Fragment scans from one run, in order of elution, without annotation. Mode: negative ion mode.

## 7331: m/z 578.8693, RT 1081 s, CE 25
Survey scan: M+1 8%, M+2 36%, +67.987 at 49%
       m/z  intensity
    97.480       1000
   102.955        763
   109.258        670
   138.644        673
   156.078        661
   167.712        601
   347.854        643

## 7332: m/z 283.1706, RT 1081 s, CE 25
       m/z  intensity
   163.112        274
   265.180        194
   283.167       1000

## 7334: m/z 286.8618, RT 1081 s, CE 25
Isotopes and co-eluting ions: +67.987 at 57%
       m/z  intensity
    92.927       1000
   102.955        170
   150.885        152
   177.007         96

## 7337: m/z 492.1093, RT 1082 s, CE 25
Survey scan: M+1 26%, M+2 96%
       m/z  intensity
   220.853        363
   267.946         74
   456.133       1000
   492.110        404

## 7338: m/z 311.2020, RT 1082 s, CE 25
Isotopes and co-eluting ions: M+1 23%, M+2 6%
       m/z  intensity
   149.096        144
   174.955        104
   273.987         30
   284.226         33
   311.199       1000

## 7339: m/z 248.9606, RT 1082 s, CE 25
       m/z  intensity
   112.984       1000

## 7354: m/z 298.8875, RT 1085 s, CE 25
       m/z  intensity
    94.924       1000
   102.955        326
   104.953        223
   113.042         90
   204.157        102
   255.235        105

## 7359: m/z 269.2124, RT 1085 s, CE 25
       m/z  intensity
    92.926        177
    94.923        115
   149.096        111
   152.883         94
   225.221         93
   269.212       1000

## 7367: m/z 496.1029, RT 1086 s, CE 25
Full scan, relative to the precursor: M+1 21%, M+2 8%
       m/z  intensity
   161.857        311
   243.200        239
   458.128       1000
   460.126        931
   496.101        516

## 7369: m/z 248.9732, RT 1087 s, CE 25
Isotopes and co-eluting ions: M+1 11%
       m/z  intensity
   112.984         20
   248.973       1000

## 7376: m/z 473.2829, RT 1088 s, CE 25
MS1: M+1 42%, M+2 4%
       m/z  intensity
    97.475         82
   108.599         39
   116.807         37
   266.972         45
   376.301         43
   473.282       1000

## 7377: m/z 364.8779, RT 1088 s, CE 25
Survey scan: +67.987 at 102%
       m/z  intensity
    92.927       1000
   102.955        750
   134.991        188
   225.272        172
   228.904        268
   266.319        194
   300.196        212

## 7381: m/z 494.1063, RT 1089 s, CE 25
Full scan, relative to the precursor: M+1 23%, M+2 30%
       m/z  intensity
   222.851        271
   268.804         85
   311.258         77
   424.430        105
   456.135        479
   458.130       1000
   494.105        650

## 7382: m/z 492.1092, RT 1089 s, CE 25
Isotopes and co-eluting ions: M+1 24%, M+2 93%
       m/z  intensity
   113.882         47
   220.853        310
   278.730         49
   360.912         54
   380.223         58
   456.132       1000
   492.109        395

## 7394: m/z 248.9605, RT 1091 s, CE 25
       m/z  intensity
   112.984       1000

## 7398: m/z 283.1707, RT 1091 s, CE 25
       m/z  intensity
   107.049        174
   163.112        261
   268.242        136
   270.793        147
   283.168       1000

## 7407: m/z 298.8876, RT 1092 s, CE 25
       m/z  intensity
    94.924       1000
   102.955        230
   104.952        221
   152.807         99
   189.197         94
   224.741         99

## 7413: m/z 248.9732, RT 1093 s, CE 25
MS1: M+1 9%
       m/z  intensity
   112.984         22
   248.973       1000

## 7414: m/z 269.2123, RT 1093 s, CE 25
       m/z  intensity
    92.926        229
    94.923        158
   107.048         63
   129.844         52
   149.096         75
   152.882         79
   253.866         70
   269.212       1000

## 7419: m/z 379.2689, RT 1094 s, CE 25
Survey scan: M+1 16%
       m/z  intensity
    87.078        245
    95.811        249
    97.476        282
    97.481        302
   106.710        274
   158.762        268
   164.253        291
   174.956       1000
   328.595        343
   375.646        328

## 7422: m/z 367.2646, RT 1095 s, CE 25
       m/z  intensity
    94.923        346
   102.955        135
   187.941        135
   228.178        151
   351.750        136
   367.264       1000

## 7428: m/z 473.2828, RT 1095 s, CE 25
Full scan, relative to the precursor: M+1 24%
       m/z  intensity
    97.478        148
   116.418         40
   128.895         42
   181.068         40
   473.282       1000

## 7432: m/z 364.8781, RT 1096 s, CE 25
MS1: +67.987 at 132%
       m/z  intensity
    92.927       1000
   102.955        633
   228.902        236
   305.746        187

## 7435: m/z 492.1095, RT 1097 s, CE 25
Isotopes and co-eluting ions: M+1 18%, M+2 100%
       m/z  intensity
   107.085         49
   116.894         55
   220.853        366
   456.132       1000
   492.109        489

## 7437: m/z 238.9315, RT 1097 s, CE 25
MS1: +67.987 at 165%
       m/z  intensity
   102.956       1000
   112.984        100
   195.138         98

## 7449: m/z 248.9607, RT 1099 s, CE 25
       m/z  intensity
   112.984       1000

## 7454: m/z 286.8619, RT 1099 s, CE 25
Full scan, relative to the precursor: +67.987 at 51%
       m/z  intensity
    80.007         69
    92.927       1000
   102.955         97
   113.151         82
   176.992        121

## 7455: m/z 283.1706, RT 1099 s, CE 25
       m/z  intensity
   107.048        214
   163.112        195
   265.179        132
   283.167       1000

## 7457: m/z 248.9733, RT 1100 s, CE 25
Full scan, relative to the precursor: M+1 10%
       m/z  intensity
   112.984         23
   248.973       1000

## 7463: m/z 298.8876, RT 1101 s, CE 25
       m/z  intensity
    94.924       1000
   102.955        341
   104.952        288
   130.037         90
   206.904         95
   254.821        118

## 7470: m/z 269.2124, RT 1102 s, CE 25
       m/z  intensity
    92.926        224
    94.923        127
   102.000         57
   108.106         52
   152.883         70
   225.222         62
   234.278         59
   269.212       1000

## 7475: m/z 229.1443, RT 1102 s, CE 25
       m/z  intensity
    76.023         94
    92.927        818
   102.955        252
   125.872        485
   138.853        102
   157.862        323
   211.134        223
   229.144       1000

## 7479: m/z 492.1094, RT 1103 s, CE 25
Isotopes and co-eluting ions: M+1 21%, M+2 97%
       m/z  intensity
   217.866         41
   220.853        252
   456.133       1000
   492.109        382

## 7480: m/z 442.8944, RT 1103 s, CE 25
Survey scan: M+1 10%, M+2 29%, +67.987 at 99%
       m/z  intensity
   102.955       1000
   112.984        200
   238.932        283
   418.069        130

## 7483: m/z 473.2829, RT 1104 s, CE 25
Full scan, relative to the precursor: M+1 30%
       m/z  intensity
    78.936         30
   104.968         30
   184.177         31
   473.282       1000

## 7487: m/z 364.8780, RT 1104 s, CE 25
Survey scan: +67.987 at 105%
       m/z  intensity
    92.927       1000
   102.955        543
   129.082        127
   155.835        133
   174.809        181
   191.199        156
   228.903        230
   350.131        173

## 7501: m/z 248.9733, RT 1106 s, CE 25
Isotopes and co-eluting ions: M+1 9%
       m/z  intensity
   112.984         20
   248.973       1000

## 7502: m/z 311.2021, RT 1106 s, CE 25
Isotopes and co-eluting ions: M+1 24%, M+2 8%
       m/z  intensity
    91.070         31
   149.096        148
   174.956         33
   222.851         41
   238.826         29
   284.027         28
   302.251         28
   311.200       1000

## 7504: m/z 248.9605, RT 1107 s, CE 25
       m/z  intensity
   112.984       1000

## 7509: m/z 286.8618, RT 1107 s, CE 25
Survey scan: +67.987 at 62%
       m/z  intensity
    92.927       1000
   102.955        103
   150.886         62
   227.131         62

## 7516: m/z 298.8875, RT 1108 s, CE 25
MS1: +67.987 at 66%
       m/z  intensity
    94.924       1000
   102.955        287
   104.952        327
   193.064        122
   241.216        119

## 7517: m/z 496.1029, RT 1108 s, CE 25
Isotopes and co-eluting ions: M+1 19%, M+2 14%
       m/z  intensity
    76.006        216
   247.129        202
   332.166        208
   458.131       1000
   460.127        665
   496.104        647

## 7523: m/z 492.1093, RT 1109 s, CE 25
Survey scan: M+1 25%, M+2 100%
       m/z  intensity
   220.853        336
   285.105         46
   294.744         46
   418.972         48
   456.132       1000
   492.108        435

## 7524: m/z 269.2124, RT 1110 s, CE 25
       m/z  intensity
    91.907         69
    92.926        267
    94.923        208
    96.126         76
   149.096        116
   150.886         71
   225.222        126
   269.212       1000

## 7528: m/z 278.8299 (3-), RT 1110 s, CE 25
       m/z  intensity
    85.711        198
    92.926        938
    94.924       1000
    97.476        272
    97.481        273
   102.207        174
   152.883        252
   168.177        192
   305.720        216
   421.659        218

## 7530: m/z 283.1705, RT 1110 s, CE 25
       m/z  intensity
    94.923        173
   106.140        143
   107.049        180
   152.157        152
   221.188        150
   265.180        174
   283.168       1000

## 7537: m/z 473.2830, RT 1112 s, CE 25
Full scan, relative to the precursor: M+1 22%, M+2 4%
       m/z  intensity
   109.048         34
   155.074         36
   323.201         37
   329.200         39
   390.862         37
   473.282       1000

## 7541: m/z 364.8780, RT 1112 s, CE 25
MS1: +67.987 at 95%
       m/z  intensity
    84.866        130
    92.927       1000
   102.955        435
   130.889        154
   175.833        126
   200.804        151
   228.903        164

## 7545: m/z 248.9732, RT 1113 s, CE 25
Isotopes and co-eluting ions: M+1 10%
       m/z  intensity
   112.984         19
   248.973       1000

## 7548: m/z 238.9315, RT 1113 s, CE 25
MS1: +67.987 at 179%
       m/z  intensity
   102.956       1000
   112.984        111
   160.841         67
   181.130         54
   195.139        167

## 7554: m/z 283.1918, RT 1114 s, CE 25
       m/z  intensity
   142.173        283
   163.112        763
   192.782        300
   200.855        294
   239.201        498
   283.194       1000

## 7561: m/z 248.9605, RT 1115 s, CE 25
       m/z  intensity
   112.984       1000

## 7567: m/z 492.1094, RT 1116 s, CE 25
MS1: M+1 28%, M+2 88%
       m/z  intensity
    80.072         47
    93.092         41
   194.771         44
   220.854        212
   352.883         51
   404.126         48
   456.071         65
   456.132       1000
   492.109        399

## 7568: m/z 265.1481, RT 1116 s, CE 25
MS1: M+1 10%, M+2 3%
       m/z  intensity
    96.958         83
   104.052         23
   119.861         19
   153.871         21
   177.190         24
   217.048         21
   265.148       1000

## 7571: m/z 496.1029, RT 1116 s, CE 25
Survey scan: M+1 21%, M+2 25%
       m/z  intensity
   224.846        268
   361.018        195
   458.130       1000
   460.126        823
   496.102        875

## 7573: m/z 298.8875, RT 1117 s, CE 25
       m/z  intensity
    94.924       1000
   102.955        319
   104.952        272
   225.128         99

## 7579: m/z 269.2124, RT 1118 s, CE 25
       m/z  intensity
    92.927        276
    94.923        123
   107.048         55
   140.104         59
   152.882        111
   269.212       1000

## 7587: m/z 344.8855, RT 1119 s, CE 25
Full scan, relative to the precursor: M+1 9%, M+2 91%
       m/z  intensity
    83.048        152
    92.926        304
   220.852        267
   308.908       1000

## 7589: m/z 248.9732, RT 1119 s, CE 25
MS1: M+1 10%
       m/z  intensity
   112.984         21
   248.973       1000

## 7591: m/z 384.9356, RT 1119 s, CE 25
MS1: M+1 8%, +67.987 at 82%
       m/z  intensity
    82.306         62
    97.477        170
   112.047         56
   112.984       1000
   116.596         62
   180.972        116

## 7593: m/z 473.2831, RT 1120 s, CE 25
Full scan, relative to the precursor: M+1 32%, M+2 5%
       m/z  intensity
    82.159         42
    97.480        155
   102.787         46
   104.341         43
   112.616         47
   114.561         49
   150.446         43
   175.671         47
   192.215         46
   473.282       1000

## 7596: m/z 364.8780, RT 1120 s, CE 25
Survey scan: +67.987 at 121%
       m/z  intensity
    92.927       1000
   102.955        586
   139.843        181
   198.838        149
   228.903        162
   284.995        172

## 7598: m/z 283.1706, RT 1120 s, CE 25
       m/z  intensity
   107.049        151
   163.112        150
   265.179        140
   283.168       1000

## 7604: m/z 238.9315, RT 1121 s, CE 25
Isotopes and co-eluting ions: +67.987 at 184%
       m/z  intensity
   102.955       1000
   109.866         47
   112.984         54
   160.841         52
   195.139         88

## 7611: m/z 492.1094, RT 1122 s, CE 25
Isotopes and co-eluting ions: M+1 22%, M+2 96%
       m/z  intensity
   202.842         47
   217.868         51
   220.853        291
   224.135         42
   326.007         40
   456.132       1000
   492.109        468

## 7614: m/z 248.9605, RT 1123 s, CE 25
       m/z  intensity
   112.984       1000

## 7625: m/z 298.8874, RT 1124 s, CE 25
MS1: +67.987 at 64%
       m/z  intensity
    75.071         66
    94.924       1000
   102.955        216
   104.952        193
   146.972         75
   150.967         68
   163.841         82

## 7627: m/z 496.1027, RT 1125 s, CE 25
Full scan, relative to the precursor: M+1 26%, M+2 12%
       m/z  intensity
   138.893        148
   222.850        327
   414.799        192
   458.131       1000
   460.128        766
   496.102        373

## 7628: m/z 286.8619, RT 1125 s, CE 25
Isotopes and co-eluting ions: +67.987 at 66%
       m/z  intensity
    92.927       1000
   102.955        106
   144.957         63
   150.885        118
   260.058         54

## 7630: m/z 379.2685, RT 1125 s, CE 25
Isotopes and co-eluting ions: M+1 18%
       m/z  intensity
    83.861        354
    92.608        425
    97.475        892
   124.343        410
   174.955       1000
   204.286        399

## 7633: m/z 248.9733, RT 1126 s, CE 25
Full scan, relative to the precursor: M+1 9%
       m/z  intensity
   112.984         21
   248.973       1000

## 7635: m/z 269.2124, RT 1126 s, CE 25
       m/z  intensity
    77.901         57
    92.926        258
    92.931         53
    94.923        252
   149.097         83
   150.886        115
   269.212       1000

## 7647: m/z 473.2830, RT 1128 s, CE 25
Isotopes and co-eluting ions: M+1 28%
       m/z  intensity
    88.766         54
    97.475         81
    97.481        112
   160.251         61
   213.622         49
   473.282       1000

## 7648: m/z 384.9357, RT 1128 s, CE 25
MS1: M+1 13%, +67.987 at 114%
       m/z  intensity
    76.501         59
    83.132         68
    84.147         65
   112.984       1000
   180.972        164
   285.960         67
   331.581         66

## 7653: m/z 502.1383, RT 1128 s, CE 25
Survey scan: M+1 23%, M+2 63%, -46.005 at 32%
       m/z  intensity
    97.478        309
    97.804        212
    99.484        209
   220.853        259
   223.918        206
   261.584        207
   335.446        206
   451.612        204
   456.132       1000

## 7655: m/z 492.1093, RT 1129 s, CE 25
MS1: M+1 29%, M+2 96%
       m/z  intensity
    85.987         43
   158.893         42
   220.853        305
   221.220         40
   456.132       1000
   492.109        348

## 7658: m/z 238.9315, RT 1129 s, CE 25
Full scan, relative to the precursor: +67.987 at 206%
       m/z  intensity
    89.930         45
   102.956       1000
   112.984         46
   195.139         76
   199.858         47
   208.781         51

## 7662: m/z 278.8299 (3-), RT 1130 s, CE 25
       m/z  intensity
    92.927        965
    92.932        234
    94.924       1000
    94.928        252
    97.474        333
    97.480        295
   152.883        386
   208.403        206
   210.842        305
   397.921        177

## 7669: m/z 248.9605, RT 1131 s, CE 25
       m/z  intensity
   112.984       1000

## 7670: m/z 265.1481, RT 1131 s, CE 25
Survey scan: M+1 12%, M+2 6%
       m/z  intensity
    79.006         27
    92.060         24
    93.006         24
    96.958         69
   172.993         23
   195.202         25
   219.845         36
   265.148       1000

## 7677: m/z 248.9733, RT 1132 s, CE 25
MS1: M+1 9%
       m/z  intensity
   112.984         18
   248.973       1000

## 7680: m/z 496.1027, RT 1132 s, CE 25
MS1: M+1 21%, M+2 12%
       m/z  intensity
    76.045        217
    91.889        181
   299.947        201
   458.130       1000
   460.129        856
   496.104        759

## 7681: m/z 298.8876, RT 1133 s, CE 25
       m/z  intensity
    89.983         68
    94.924       1000
   102.955        206
   104.952        193
   135.107         64
   199.997         63
   262.895         70
   271.007         62

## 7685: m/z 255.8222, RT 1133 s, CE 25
       m/z  intensity
    78.033         57
   119.946        124
   144.069         51
   159.996         52
   178.000         53
   219.845       1000
   255.823         75

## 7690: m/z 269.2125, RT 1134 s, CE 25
       m/z  intensity
    92.926        282
    94.923        146
   107.049        101
   125.865         60
   152.883        149
   210.843         66
   225.225         89
   269.212       1000

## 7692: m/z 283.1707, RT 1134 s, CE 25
       m/z  intensity
    82.972        455
    99.856        509
   107.049        511
   120.126        529
   163.112       1000
   175.016        435
   280.235        546

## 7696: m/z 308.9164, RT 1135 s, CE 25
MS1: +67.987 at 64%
       m/z  intensity
   104.953       1000
   112.984         96
   153.034         94
   220.853        401
   260.974         98

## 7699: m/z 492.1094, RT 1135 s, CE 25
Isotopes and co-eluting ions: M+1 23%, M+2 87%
       m/z  intensity
   108.142         49
   129.040         56
   220.853        416
   273.283         58
   364.789         61
   452.120         59
   456.133       1000
   458.064         59
   492.108        554

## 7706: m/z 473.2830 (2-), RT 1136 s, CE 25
       m/z  intensity
    97.476         71
    97.481         53
   151.743         46
   467.618         45
   473.282       1000
   486.530         44
   524.389         49
   758.374         47
   815.134         47
   824.037         48

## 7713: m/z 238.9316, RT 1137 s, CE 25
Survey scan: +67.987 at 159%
       m/z  intensity
   102.872         33
   102.956       1000
   112.984         71
   195.139        123

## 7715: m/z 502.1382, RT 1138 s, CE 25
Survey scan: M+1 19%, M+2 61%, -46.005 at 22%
       m/z  intensity
    83.958        160
    92.015        145
   180.079        124
   220.854        171
   306.990        126
   456.133       1000

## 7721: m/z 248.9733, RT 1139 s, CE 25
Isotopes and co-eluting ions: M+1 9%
       m/z  intensity
   112.984         19
   248.973       1000

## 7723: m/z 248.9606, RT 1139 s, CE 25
       m/z  intensity
   112.984       1000

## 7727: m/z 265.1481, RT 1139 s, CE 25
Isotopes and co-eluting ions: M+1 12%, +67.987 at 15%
       m/z  intensity
    96.958         80
   215.179         31
   265.148       1000

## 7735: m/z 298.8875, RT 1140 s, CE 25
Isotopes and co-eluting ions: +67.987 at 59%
       m/z  intensity
    94.924       1000
   102.955        310
   104.952        373
   262.893        119

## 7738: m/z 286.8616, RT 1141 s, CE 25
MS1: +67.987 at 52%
       m/z  intensity
    81.597         61
    92.927       1000
    97.475        132
    97.481        148
   102.955        118
   132.794         61
   177.569         68
   200.230         62
   214.711         65
   258.698         67

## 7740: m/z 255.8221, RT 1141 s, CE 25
       m/z  intensity
   119.945        128
   198.814         51
   219.845       1000
   255.820         63

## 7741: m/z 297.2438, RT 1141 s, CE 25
       m/z  intensity
    89.076         59
    92.927       1000
    94.923         60
   102.956        515
   261.893        162
   297.243        591

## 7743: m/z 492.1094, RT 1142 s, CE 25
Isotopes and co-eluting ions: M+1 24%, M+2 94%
       m/z  intensity
    92.926         48
    96.129         44
   202.843         63
   220.853        213
   418.793         48
   456.132       1000
   492.108        347

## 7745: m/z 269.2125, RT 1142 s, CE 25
       m/z  intensity
    92.927        441
    94.923        306
   107.049         77
   150.887         71
   152.883        122
   194.787         70
   197.925         81
   225.223         93
   269.212       1000

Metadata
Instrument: Thermo Q Exactive Orbitrap
Run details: run type: pooled QC; method: negative ion mode; material: Renal cancer cells (RCC4); chromatography: Reversed phase; ACQUITY UPLC CSH C18 (150 x 2.1mm,1.7um); sample source: Renal cancer cells (RCC4) Factor Value[Ion
Study: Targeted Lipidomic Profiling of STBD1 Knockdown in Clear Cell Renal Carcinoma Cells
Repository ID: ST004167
